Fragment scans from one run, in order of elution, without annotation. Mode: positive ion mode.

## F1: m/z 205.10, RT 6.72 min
115.0563 (0.04)
130.0657 (1.00)
130.9249 (0.23)
177.0458 (0.22)

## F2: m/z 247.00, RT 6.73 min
115.0737 (0.58)
144.0508 (0.81)
157.0173 (0.93)
200.0091 (0.76)
201.0155 (0.19)
206.0134 (0.58)
219.0048 (1.00)

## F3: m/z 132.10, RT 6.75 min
51.0235 (0.05)
55.9341 (0.18)
56.9311 (0.05)
56.9353 (0.06)
71.9300 (0.17)
72.9352 (0.59)
73.9359 (0.12)
77.0373 (0.26)
89.9365 (0.23)
90.9029 (1.00)
90.9430 (0.09)
104.0457 (0.05)
105.0307 (0.07)
113.9558 (0.09)

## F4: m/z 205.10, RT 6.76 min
130.0616 (0.21)
130.0705 (1.00)
149.0295 (0.76)

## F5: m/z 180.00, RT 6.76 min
180.1041 (1.00)

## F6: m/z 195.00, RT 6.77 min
136.0496 (1.00)
163.0766 (0.93)

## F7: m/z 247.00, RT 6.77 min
115.0735 (0.21)
116.0477 (0.43)
144.0464 (0.84)
157.0145 (1.00)
162.0301 (0.76)
201.0033 (0.71)
205.9194 (0.57)
206.0213 (0.57)

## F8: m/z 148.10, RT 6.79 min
103.9618 (1.00)

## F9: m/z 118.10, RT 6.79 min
55.9337 (0.17)
58.0648 (0.28)
58.9424 (0.02)
59.0732 (0.07)
59.9315 (0.05)
63.0235 (0.03)
65.0364 (0.21)
71.9287 (0.16)
72.9374 (0.49)
76.9310 (0.02)
89.0347 (0.06)
89.9401 (0.15)
90.0462 (0.11)
91.0533 (1.00)

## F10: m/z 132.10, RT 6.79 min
55.9321 (0.04)
55.9376 (0.11)
56.9355 (0.02)
62.9299 (0.14)
71.9289 (0.12)
72.9370 (0.51)
73.9380 (0.20)
89.9420 (0.02)
90.9043 (1.00)
90.9410 (0.06)
104.0503 (0.01)
113.9566 (0.09)

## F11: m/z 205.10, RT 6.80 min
130.0641 (1.00)
130.9266 (0.24)
145.9384 (0.37)
149.0268 (0.38)
186.9567 (0.28)

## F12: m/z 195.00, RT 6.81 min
65.0390 (0.17)
77.0338 (0.94)
136.0471 (1.00)
152.0589 (0.53)
177.0977 (0.86)

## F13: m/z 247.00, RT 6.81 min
115.0685 (0.30)
144.0467 (1.00)

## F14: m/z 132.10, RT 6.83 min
55.9333 (0.21)
56.9354 (0.24)
62.9279 (0.14)
71.9267 (0.03)
71.9299 (0.06)
72.9350 (0.46)
73.9385 (0.21)
89.9379 (0.12)
90.9025 (1.00)
90.9372 (0.05)
103.9588 (0.04)
113.9633 (0.32)

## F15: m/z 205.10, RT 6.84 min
130.0609 (1.00)
130.9235 (0.35)
171.9575 (0.23)

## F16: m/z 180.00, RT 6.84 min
73.0304 (1.00)

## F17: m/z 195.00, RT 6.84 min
79.0544 (0.55)
149.0780 (1.00)
153.9461 (0.51)

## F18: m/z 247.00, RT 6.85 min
102.0549 (0.18)
124.0839 (0.29)
144.0465 (0.11)
199.9702 (0.12)
200.8704 (0.25)
200.9735 (1.00)
205.9191 (0.51)
206.0041 (0.51)
206.0285 (0.25)

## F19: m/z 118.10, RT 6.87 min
50.0148 (0.01)
51.0226 (0.02)
55.9340 (0.02)
58.0650 (0.04)
61.0084 (0.01)
63.0211 (0.05)
65.0381 (0.32)
71.9288 (0.03)
72.9365 (0.07)
89.0369 (0.10)
89.9388 (0.02)
90.0464 (0.06)
91.0538 (1.00)
116.0444 (0.02)

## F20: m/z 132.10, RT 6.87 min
55.9354 (0.22)
62.9281 (0.19)
62.9825 (0.01)
71.9289 (0.25)
72.9363 (0.46)
73.0298 (0.06)
73.9368 (0.26)
77.0331 (0.06)
77.0400 (0.26)
89.9384 (0.23)
90.9030 (1.00)
90.9446 (0.12)
112.9613 (0.06)
113.9529 (0.17)

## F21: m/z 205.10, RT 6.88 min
55.9320 (0.67)
72.9361 (0.66)
128.9114 (0.11)
130.0592 (0.49)
145.0469 (0.23)
159.0793 (0.24)
169.0261 (1.00)

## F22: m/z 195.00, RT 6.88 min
195.1256 (1.00)

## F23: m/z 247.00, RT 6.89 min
72.9346 (0.18)
118.0651 (0.44)
144.0417 (0.29)
145.0457 (0.10)
146.0593 (0.07)
199.9892 (0.53)
200.9847 (1.00)
202.9958 (1.00)
204.9762 (0.31)
205.9271 (0.15)
206.0048 (0.94)
247.0004 (0.52)

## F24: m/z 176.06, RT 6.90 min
55.9333 (1.00)

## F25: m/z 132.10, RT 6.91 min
55.9345 (0.11)
56.9343 (0.04)
62.9284 (0.10)
71.9288 (0.12)
72.9325 (0.14)
72.9398 (0.11)
73.9371 (0.11)
89.9431 (0.07)
90.9018 (1.00)
90.9378 (0.04)
90.9769 (0.04)
101.9415 (0.03)
104.0479 (0.05)
113.9594 (0.09)

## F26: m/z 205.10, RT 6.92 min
77.0405 (0.69)
115.0554 (0.56)
130.0645 (0.90)
130.8844 (0.60)
159.0658 (0.33)
160.9083 (1.00)

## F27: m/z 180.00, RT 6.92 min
120.9544 (1.00)

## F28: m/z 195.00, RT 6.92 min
67.0543 (0.48)
77.0392 (0.52)
91.0509 (0.37)
135.1190 (0.68)
136.0477 (0.23)
163.0704 (1.00)

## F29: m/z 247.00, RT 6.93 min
55.9333 (0.12)
101.9479 (0.31)
124.0845 (0.43)
168.0301 (0.20)
170.0184 (0.30)
172.8544 (0.51)
187.9148 (0.42)
200.9837 (0.44)
205.9128 (1.00)
206.0016 (0.89)
228.8928 (0.35)

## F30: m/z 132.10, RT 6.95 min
55.9336 (0.22)
56.9368 (0.06)
62.9306 (0.15)
71.9271 (0.12)
71.9311 (0.05)
72.9353 (0.47)
73.9376 (0.20)
89.9382 (0.07)
90.9017 (1.00)
90.9416 (0.08)
103.9524 (0.06)
103.9579 (0.06)
113.9523 (0.02)
113.9618 (0.07)

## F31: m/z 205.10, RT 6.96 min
121.0677 (0.30)
130.0629 (0.94)
130.9288 (0.95)
145.9125 (1.00)
188.0677 (0.76)

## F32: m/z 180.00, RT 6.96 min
73.0280 (1.00)

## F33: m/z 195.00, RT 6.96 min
108.0480 (0.26)
136.0510 (0.15)
163.0772 (0.48)
177.0917 (1.00)

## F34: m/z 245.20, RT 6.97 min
185.9128 (1.00)

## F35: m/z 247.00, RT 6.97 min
124.0861 (0.78)
172.8627 (0.69)
187.9109 (0.48)
205.9148 (1.00)

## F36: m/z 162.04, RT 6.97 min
70.0664 (0.16)
73.0290 (1.00)
89.0427 (0.10)
91.0555 (0.27)
116.0473 (0.55)
116.0717 (0.37)
117.0002 (0.08)
117.0567 (0.23)
118.0589 (0.08)
118.0668 (0.11)
120.9554 (0.08)
134.0639 (0.08)
143.9645 (0.11)
144.0417 (0.22)

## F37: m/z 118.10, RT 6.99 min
55.9340 (0.37)
58.0638 (0.72)
58.9499 (0.08)
59.0715 (0.14)
59.0771 (0.11)
59.9304 (0.05)
65.0391 (0.12)
71.9294 (0.36)
72.9372 (1.00)
76.9339 (0.08)
89.0387 (0.06)
89.9390 (0.28)
91.0523 (0.46)
99.9823 (0.05)

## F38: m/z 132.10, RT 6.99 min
53.9389 (0.03)
55.9328 (0.22)
62.9289 (0.05)
62.9325 (0.03)
71.9284 (0.14)
72.9370 (0.50)
73.9350 (0.04)
73.9405 (0.28)
89.9395 (0.10)
90.9025 (1.00)
90.9398 (0.15)
102.9524 (0.03)
103.9557 (0.11)
113.9600 (0.10)

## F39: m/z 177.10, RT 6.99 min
55.9335 (0.39)
72.9359 (1.00)
89.9408 (0.42)
90.8983 (0.13)
90.9070 (0.30)
94.9005 (0.35)
96.9632 (0.24)
112.9577 (0.35)
116.0616 (0.10)
117.9410 (0.10)
135.9203 (0.26)
149.0289 (0.16)
158.9646 (0.28)
159.0803 (0.17)

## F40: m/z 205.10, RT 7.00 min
121.0268 (0.60)
148.9364 (1.00)

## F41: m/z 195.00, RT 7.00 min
84.9608 (0.35)
108.0489 (0.20)
149.0850 (0.92)
163.0710 (0.96)
163.0832 (0.48)
177.0910 (1.00)

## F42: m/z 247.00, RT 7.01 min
172.8630 (0.84)
205.9263 (0.91)
247.0031 (1.00)

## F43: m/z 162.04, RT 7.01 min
58.9396 (0.05)
63.0240 (0.02)
65.0395 (0.03)
70.0634 (0.19)
73.0286 (1.00)
89.0370 (0.12)
90.0457 (0.02)
91.0549 (0.24)
98.9607 (0.08)
116.0515 (0.54)
116.0731 (0.27)
117.0529 (0.32)
118.0663 (0.27)
144.0462 (0.44)

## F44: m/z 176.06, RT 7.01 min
72.9386 (1.00)

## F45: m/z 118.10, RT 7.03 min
55.9335 (0.25)
56.9428 (0.07)
57.9358 (0.02)
58.0661 (0.60)
59.0713 (0.17)
59.9309 (0.05)
65.0368 (0.05)
71.9298 (0.31)
72.0793 (0.03)
72.9362 (1.00)
76.9335 (0.07)
89.0406 (0.06)
89.9409 (0.12)
91.0536 (0.14)

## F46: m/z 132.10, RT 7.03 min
55.9343 (0.16)
62.9258 (0.04)
62.9321 (0.03)
67.9351 (0.02)
71.9297 (0.10)
72.9356 (0.33)
73.9408 (0.17)
89.9389 (0.05)
89.9437 (0.02)
90.9021 (1.00)
90.9385 (0.17)
103.9559 (0.06)
113.9588 (0.11)
114.9586 (0.05)

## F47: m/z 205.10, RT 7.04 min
121.0283 (0.19)
130.0687 (1.00)
145.9203 (0.21)
148.9341 (0.32)
159.0704 (0.22)

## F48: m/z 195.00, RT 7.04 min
107.0519 (0.19)
131.0681 (0.94)
149.0768 (1.00)
149.0947 (0.89)

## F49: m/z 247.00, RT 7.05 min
184.9441 (0.13)
201.0400 (1.00)
205.9251 (0.27)

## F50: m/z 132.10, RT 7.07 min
55.9349 (0.15)
62.9281 (0.06)
63.9264 (0.03)
71.9291 (0.09)
72.9347 (0.27)
73.9379 (0.14)
89.9361 (0.05)
90.9024 (1.00)
90.9398 (0.08)
113.9626 (0.05)

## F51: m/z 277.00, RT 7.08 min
217.8698 (1.00)

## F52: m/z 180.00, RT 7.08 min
120.9558 (1.00)

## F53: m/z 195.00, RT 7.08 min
131.0637 (1.00)
177.0739 (0.31)

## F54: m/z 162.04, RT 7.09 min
70.0649 (0.04)
73.0276 (1.00)
89.0374 (0.13)
89.0466 (0.04)
99.9654 (0.03)
114.9541 (0.03)
116.0480 (0.26)
116.0566 (0.08)
116.0732 (0.42)
118.0668 (0.21)
134.0590 (0.07)
143.9662 (0.04)
144.0421 (0.14)
144.0542 (0.08)

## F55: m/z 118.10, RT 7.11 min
55.9335 (0.23)
58.0647 (0.59)
59.0724 (0.15)
59.9320 (0.04)
65.0381 (0.02)
71.9291 (0.27)
72.9363 (1.00)
76.9260 (0.05)
76.9332 (0.08)
89.9391 (0.17)
91.0564 (0.06)

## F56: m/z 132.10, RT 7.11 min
55.9332 (0.18)
62.9288 (0.17)
71.9309 (0.11)
72.9368 (0.42)
73.9374 (0.16)
89.9366 (0.07)
90.9029 (1.00)
103.9569 (0.06)
113.9510 (0.07)
113.9567 (0.01)

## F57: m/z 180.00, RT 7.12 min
180.0997 (1.00)

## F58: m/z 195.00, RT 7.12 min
136.0520 (0.48)
149.0758 (1.00)

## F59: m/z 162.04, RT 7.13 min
56.9657 (0.01)
57.9361 (0.01)
58.9417 (0.04)
63.0225 (0.04)
70.0642 (0.13)
73.0272 (1.00)
89.0356 (0.11)
98.9580 (0.05)
102.9530 (0.05)
116.0468 (0.23)
116.0709 (0.44)
126.9667 (0.02)
144.0434 (0.42)
144.0702 (0.02)

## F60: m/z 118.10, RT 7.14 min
55.9335 (0.28)
56.9404 (0.06)
58.0649 (0.79)
58.9524 (0.01)
59.0732 (0.21)
59.9325 (0.06)
65.0380 (0.07)
71.9281 (0.36)
72.9362 (1.00)
76.9304 (0.11)
89.9393 (0.24)
91.0565 (0.09)
98.9679 (0.01)

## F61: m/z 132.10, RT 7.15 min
55.9327 (0.24)
56.9338 (0.03)
62.9294 (0.08)
71.9287 (0.02)
72.9327 (0.11)
72.9398 (0.21)
73.9360 (0.12)
89.9398 (0.07)
90.9024 (1.00)
90.9399 (0.13)

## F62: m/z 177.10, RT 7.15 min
55.9339 (0.28)
71.9301 (0.25)
72.9382 (1.00)
90.9002 (0.25)
90.9109 (0.10)
94.9015 (0.26)
96.9574 (0.32)
100.9598 (0.48)
117.9317 (0.23)
135.9252 (0.52)
135.9317 (0.12)
149.0284 (0.26)
158.9599 (0.46)

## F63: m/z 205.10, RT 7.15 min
130.0597 (1.00)

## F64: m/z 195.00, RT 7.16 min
95.0442 (0.37)
136.0431 (1.00)
163.0677 (0.24)

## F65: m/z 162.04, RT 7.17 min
57.9351 (0.04)
70.0655 (0.07)
70.9419 (0.01)
73.0276 (1.00)
89.0347 (0.17)
91.0510 (0.03)
91.0578 (0.02)
116.0518 (0.24)
116.0698 (0.49)
117.0566 (0.08)
118.0631 (0.09)
118.0678 (0.04)
144.0418 (0.31)
144.0661 (0.13)

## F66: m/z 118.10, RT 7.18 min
55.9338 (0.35)
58.0647 (0.83)
59.0721 (0.16)
59.9288 (0.05)
61.9279 (0.04)
71.9284 (0.36)
72.9370 (1.00)
76.9317 (0.06)
89.9400 (0.21)
91.0557 (0.05)
100.9436 (0.01)

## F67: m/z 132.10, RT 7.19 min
55.9328 (0.18)
62.9271 (0.07)
71.9284 (0.14)
72.9368 (0.41)
73.9379 (0.22)
89.9391 (0.07)
90.9023 (1.00)
90.9409 (0.03)
90.9455 (0.02)
103.9556 (0.05)

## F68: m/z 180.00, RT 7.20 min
120.9522 (1.00)

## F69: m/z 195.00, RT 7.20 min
67.0582 (1.00)

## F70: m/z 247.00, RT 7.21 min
187.8821 (1.00)

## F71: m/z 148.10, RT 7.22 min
61.9292 (1.00)

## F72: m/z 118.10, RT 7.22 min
55.9338 (0.22)
56.9432 (0.03)
58.0650 (0.69)
59.0725 (0.22)
59.9291 (0.03)
61.9273 (0.02)
65.0378 (0.02)
71.9289 (0.43)
72.9360 (1.00)
74.0569 (0.02)
76.9320 (0.05)
89.9432 (0.21)
91.0530 (0.11)
91.0584 (0.02)

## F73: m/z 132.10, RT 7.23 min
55.9341 (0.19)
56.9315 (0.08)
62.9279 (0.06)
71.9292 (0.12)
72.9353 (0.40)
73.9379 (0.12)
89.9399 (0.08)
90.9024 (1.00)
90.9404 (0.06)
100.9350 (0.01)
113.9544 (0.08)
113.9669 (0.01)
113.9732 (0.04)

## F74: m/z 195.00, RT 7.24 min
77.0387 (0.68)
107.0526 (1.00)
115.0524 (0.83)

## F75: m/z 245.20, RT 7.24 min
185.9099 (1.00)

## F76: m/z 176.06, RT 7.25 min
176.1350 (1.00)

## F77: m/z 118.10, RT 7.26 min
55.9340 (0.31)
56.9402 (0.06)
57.9307 (0.02)
58.0644 (0.61)
59.0728 (0.15)
59.9277 (0.02)
69.9449 (0.02)
71.9287 (0.26)
72.9373 (1.00)
76.9272 (0.10)
76.9340 (0.02)
89.9390 (0.25)
91.0504 (0.05)
91.0556 (0.07)

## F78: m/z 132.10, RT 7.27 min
55.9320 (0.14)
61.9256 (0.02)
62.9278 (0.22)
62.9797 (0.02)
71.9292 (0.14)
72.9350 (0.53)
73.9385 (0.18)
89.9396 (0.12)
90.9015 (1.00)
90.9387 (0.17)
103.9564 (0.09)
113.9597 (0.11)

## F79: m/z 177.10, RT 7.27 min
55.9337 (1.00)
71.9286 (0.54)
72.9356 (0.86)
73.0666 (0.17)
77.0429 (0.18)
89.9385 (0.44)
94.8962 (0.52)
96.9556 (0.30)
96.9631 (0.20)
117.9332 (0.36)
131.0789 (0.23)
135.9226 (0.62)
149.0218 (0.87)
158.9541 (0.34)

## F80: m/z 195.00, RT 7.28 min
121.0740 (0.31)
136.0460 (1.00)

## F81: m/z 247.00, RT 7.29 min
172.8646 (1.00)

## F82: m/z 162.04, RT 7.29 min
57.9356 (0.07)
70.0665 (0.18)
73.0278 (1.00)
89.0404 (0.15)
98.9574 (0.08)
116.0504 (0.15)
116.0677 (0.31)
116.0798 (0.05)
117.0582 (0.15)
118.0679 (0.07)
134.0617 (0.21)
144.0404 (0.12)
144.0485 (0.04)
144.0695 (0.04)

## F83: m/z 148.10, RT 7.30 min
61.9301 (1.00)

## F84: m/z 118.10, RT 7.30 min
55.9341 (0.29)
56.0489 (0.03)
56.9386 (0.03)
58.0657 (0.65)
59.0720 (0.14)
59.9286 (0.03)
65.0401 (0.05)
71.9286 (0.28)
72.9368 (1.00)
76.9326 (0.07)
89.0340 (0.02)
89.9410 (0.21)
91.0541 (0.02)
92.0586 (0.04)

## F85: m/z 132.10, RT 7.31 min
55.9341 (0.13)
62.9282 (0.14)
62.9810 (0.10)
71.9268 (0.09)
72.9365 (0.50)
73.9355 (0.15)
78.0445 (0.24)
79.0532 (0.15)
89.9393 (0.09)
90.9029 (1.00)
104.0596 (0.12)
105.0615 (0.16)
113.9590 (0.15)
113.9695 (0.12)

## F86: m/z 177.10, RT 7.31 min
55.9327 (0.12)
72.9380 (0.13)
77.0389 (0.08)
89.9399 (0.07)
94.9005 (0.13)
96.9606 (0.13)
100.9309 (0.07)
103.0521 (0.05)
117.9375 (0.22)
130.0674 (0.05)
131.0672 (1.00)
135.9241 (0.11)
149.0222 (0.08)
158.9660 (0.20)

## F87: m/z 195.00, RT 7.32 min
121.0741 (0.50)
149.0789 (0.55)
163.0814 (0.77)
177.0572 (0.40)
177.0854 (1.00)

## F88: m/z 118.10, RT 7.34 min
55.9346 (0.27)
58.0648 (0.52)
59.0705 (0.10)
59.9327 (0.04)
65.0381 (0.02)
71.9284 (0.39)
72.9379 (1.00)
76.9253 (0.06)
89.9399 (0.23)
90.0428 (0.05)
91.0495 (0.19)
98.9604 (0.05)
100.9338 (0.04)

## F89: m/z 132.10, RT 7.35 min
55.9346 (0.20)
62.9285 (0.14)
71.9257 (0.09)
72.9301 (0.08)
72.9344 (0.10)
72.9389 (0.07)
73.9365 (0.20)
78.0443 (0.17)
79.0503 (0.21)
89.9378 (0.11)
90.9027 (1.00)
104.0583 (0.07)
105.0672 (0.11)
113.9633 (0.09)

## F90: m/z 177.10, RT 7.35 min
72.9369 (0.02)
77.0381 (0.04)
78.0413 (0.05)
103.0530 (0.04)
104.0563 (0.11)
118.0600 (0.02)
129.0527 (0.04)
130.0657 (0.13)
131.0680 (1.00)

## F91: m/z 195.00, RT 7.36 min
89.0414 (0.03)
97.9703 (0.20)
103.0514 (0.13)
117.0562 (0.58)
128.0473 (0.13)
130.0647 (1.00)
132.0784 (0.66)
165.9934 (0.05)
168.0093 (0.54)
170.0284 (0.61)
176.0736 (0.05)
184.0165 (0.10)
186.0171 (0.05)
188.0352 (0.03)

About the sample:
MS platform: ABI Sciex 5600 TripleTOF
Study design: Mouse serum tryptophan metabolites were measured to test whether their levels depend on AHR and CYP1A1 expression. Serum from wild type, Ahr heterozygous and Ahr knockout mice on chow was compared, and wild type mice with or without PCB126 exposure were also compared.
Sample: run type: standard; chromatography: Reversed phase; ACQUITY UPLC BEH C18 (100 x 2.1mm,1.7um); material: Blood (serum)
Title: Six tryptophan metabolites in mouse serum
